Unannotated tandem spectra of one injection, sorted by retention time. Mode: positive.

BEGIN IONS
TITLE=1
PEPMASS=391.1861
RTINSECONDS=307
154.992 6
195.027 6
211.060 35
212.063 6
227.056 8
318.118 13
335.121 21
336.124 6
359.159 61
360.162 16
374.183 100
375.186 31
376.184 7
391.186 95
END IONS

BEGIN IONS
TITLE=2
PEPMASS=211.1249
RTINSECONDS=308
70.029 49
72.010 14
86.064 23
98.029 79
114.062 48
138.101 80
154.049 100
155.053 14
155.130 17
179.084 14
183.126 31
194.110 12
209.135 18
211.125 88
END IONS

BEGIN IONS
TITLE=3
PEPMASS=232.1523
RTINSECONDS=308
79.019 4
86.027 11
91.022 21
98.030 15
105.040 8
117.041 16
118.048 2
119.058 100
120.060 9
126.065 8
130.974 3
145.074 4
147.090 3
232.152 24
END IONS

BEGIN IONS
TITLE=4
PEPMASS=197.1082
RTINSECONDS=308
70.029 45
72.045 9
91.023 6
98.029 54
98.944 11
100.045 9
124.084 58
125.042 5
141.112 15
152.084 7
153.041 22
154.049 100
169.111 23
197.107 28
END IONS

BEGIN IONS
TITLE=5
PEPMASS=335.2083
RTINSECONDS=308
91.022 7
105.038 7
110.041 12
120.053 10
121.074 6
131.057 7
156.054 8
157.075 8
174.105 29
220.114 13
317.196 19
333.152 10
333.192 19
335.209 100
END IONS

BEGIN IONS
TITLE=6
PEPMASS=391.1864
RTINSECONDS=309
154.992 8
195.028 6
211.060 34
227.055 9
303.093 7
318.117 15
335.122 21
336.123 6
359.159 63
360.162 16
374.183 99
375.186 30
376.182 7
391.186 100
END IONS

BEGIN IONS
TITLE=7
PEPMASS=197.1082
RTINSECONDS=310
70.031 32
72.045 25
98.028 47
100.044 17
111.999 8
114.924 7
124.084 73
137.047 8
141.113 15
152.080 13
153.040 20
154.050 100
169.110 28
197.107 30
END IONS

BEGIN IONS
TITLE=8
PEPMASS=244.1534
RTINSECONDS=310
91.023 16
98.028 60
110.030 15
117.040 27
119.057 13
120.053 48
124.059 14
129.042 13
131.059 98
138.065 100
154.049 29
159.093 39
224.124 12
244.152 55
END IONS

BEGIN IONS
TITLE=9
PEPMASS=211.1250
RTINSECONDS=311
70.030 77
72.010 18
86.063 31
98.030 100
101.971 34
114.062 37
138.101 95
140.116 12
153.041 13
154.049 99
155.055 16
155.129 21
183.125 25
211.125 77
END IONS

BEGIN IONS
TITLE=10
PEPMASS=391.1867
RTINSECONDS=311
110.041 6
154.991 6
195.027 6
211.060 28
227.055 9
318.116 12
335.119 22
359.159 53
360.160 13
374.183 100
375.186 30
376.183 7
389.214 13
391.185 81
END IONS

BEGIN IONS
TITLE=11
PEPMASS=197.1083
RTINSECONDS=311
70.030 39
72.045 20
98.029 48
100.045 7
111.996 6
121.048 5
124.084 57
135.038 7
141.111 16
153.041 15
154.050 100
155.054 9
169.110 27
197.108 37
END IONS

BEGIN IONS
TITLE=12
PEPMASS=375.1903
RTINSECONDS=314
154.992 5
179.031 10
195.064 5
211.060 18
287.097 5
302.121 8
319.125 11
343.163 70
344.166 20
345.163 4
358.187 100
359.190 28
360.187 6
375.190 90
END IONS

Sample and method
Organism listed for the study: Skin microbe isolates
Acquired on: impact HD
Setting: human skin isolate
Medium: TSB
Extract: SPE HLB, 100% MeOH elution
Material: culture extract of skin isolate
Project: Human Skin Microbiome Isolates
Accession: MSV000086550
